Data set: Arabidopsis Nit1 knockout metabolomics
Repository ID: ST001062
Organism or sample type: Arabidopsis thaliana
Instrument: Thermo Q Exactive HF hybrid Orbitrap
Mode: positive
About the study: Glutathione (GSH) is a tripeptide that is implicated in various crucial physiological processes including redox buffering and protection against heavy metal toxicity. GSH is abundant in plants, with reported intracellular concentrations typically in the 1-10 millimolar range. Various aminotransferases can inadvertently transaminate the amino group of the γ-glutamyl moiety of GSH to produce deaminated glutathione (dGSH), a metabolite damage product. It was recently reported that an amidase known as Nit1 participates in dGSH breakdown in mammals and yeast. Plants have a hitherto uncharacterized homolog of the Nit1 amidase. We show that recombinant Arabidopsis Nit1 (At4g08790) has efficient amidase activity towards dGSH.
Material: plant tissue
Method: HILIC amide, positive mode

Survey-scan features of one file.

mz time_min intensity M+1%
85.0649 3.88 7.1e5 -
106.0500 3.89 9.5e5 -
282.1550 3.90 1.3e6 -
303.0844 3.90 1.2e6 -
118.0652 3.94 1.9e6 -
104.1071 3.95 6.6e5 -
163.1330 3.99 2.2e6 -
84.0445 3.99 1.6e6 -
106.0500 3.99 9.4e5 -
158.0272 4.01 4.1e6 -
214.1020 4.01 6.1e5 -
88.0758 4.02 4.0e6 -
163.1330 4.03 2.3e6 -
344.0919 4.04 7.8e5 -
312.1656 4.05 6.7e5 -
130.1592 4.09 1.7e6 -
162.0551 4.09 1.4e6 11
381.0443 4.09 7.0e5 -
362.0640 4.10 6.0e5 17
118.0653 4.11 2.0e6 -
158.0272 4.12 4.2e6 -
88.0758 4.14 3.9e6 -
130.1592 4.14 2.0e6 -
406.2077 4.14 1.2e6 20
135.1017 4.14 1.0e6 6
720.5548 4.14 7.7e5 -
142.1228 4.14 7.6e5 11
114.0915 4.14 5.9e5 -
427.1372 4.14 1.1e6 18
335.1106 4.16 1.2e6 11
92.0370 4.16 1.2e6 -
106.0500 4.16 7.8e5 -
319.1367 4.16 6.3e5 -
88.0758 4.19 4.0e6 -
188.1283 4.19 3.5e6 9
61.0399 4.19 1.2e6 -
225.0871 4.19 7.3e5 -
274.0747 4.19 6.3e5 -
291.0480 4.21 1.2e6 -
411.1057 4.21 1.1e6 -
